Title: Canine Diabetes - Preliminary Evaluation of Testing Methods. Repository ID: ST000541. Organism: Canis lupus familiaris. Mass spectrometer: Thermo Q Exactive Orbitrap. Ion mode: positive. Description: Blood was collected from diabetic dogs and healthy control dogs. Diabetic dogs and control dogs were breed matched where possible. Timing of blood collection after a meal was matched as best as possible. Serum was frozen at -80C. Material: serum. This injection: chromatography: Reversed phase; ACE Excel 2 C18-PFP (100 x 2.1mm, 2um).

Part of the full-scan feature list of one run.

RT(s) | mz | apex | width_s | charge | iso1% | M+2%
150 | 126.990 | 1.8e5 | 235 | - | - | -
150 | 285.179 | 8.7e4 | 4 | - | - | -
150 | 70.514 | 8.0e4 | 10 | - | - | -
150 | 363.120 | 7.9e4 | 4 | - | - | -
151 | 232.026 | 3.3e5 | 7 | - | - | -
152 | 127.039 | 4.9e5 | 213 | - | - | -
153 | 140.962 | 8.7e4 | 196 | - | - | -
153 | 125.060 | 8.3e4 | 87 | - | - | -
154 | 142.962 | 1.3e5 | 11 | - | - | -
155 | 188.054 | 6.3e5 | 5 | - | - | -
155 | 104.034 | 8.9e4 | 166 | - | - | -
155 | 79.520 | 1.7e5 | 49 | - | - | -
155 | 134.117 | 8.5e4 | 7 | - | - | -
156 | 144.992 | 1.8e5 | 212 | - | - | -
156 | 143.959 | 1.5e5 | 198 | - | - | -
156 | 128.070 | 1.3e5 | 204 | - | - | -
156 | 123.055 | 1.1e5 | 7 | - | - | -
156 | 82.026 | 9.7e4 | 180 | - | - | -
157 | 157.097 | 5.7e5 | 5 | 1 | 7 | -
157 | 88.076 | 1.8e5 | 227 | - | - | -
157 | 198.097 | 1.0e5 | 109 | - | - | -
157 | 115.050 | 8.4e4 | 220 | - | - | -
158 | 130.086 | 4.4e5 | 6 | - | - | -
158 | 184.108 | 1.2e5 | 8 | - | - | -
158 | 111.092 | 1.1e5 | 5 | - | - | -
159 | 120.077 | 1.1e5 | 135 | - | - | -
159 | 129.091 | 1.0e5 | 200 | - | - | -
160 | 110.060 | 1.7e5 | 7 | - | - | -
161 | 158.092 | 8.2e4 | 5 | - | - | -
162 | 294.154 | 8.1e5 | 7 | 1 | 12 | 2
162 | 125.023 | 7.5e4 | 183 | - | - | -
163 | 203.008 | 5.2e5 | 5 | 1 | 5 | -
163 | 226.083 | 4.6e5 | 5 | 1 | 8 | -
163 | 181.026 | 2.0e5 | 5 | - | - | -
163 | 198.052 | 1.8e5 | 4 | - | - | -
163 | 241.058 | 1.0e5 | 4 | - | - | -
163 | 273.108 | 8.1e4 | 5 | - | - | -
168 | 113.034 | 5.3e5 | 5 | - | - | -
168 | 245.076 | 1.9e5 | 5 | - | - | -
168 | 171.534 | 1.2e5 | 5 | - | - | -
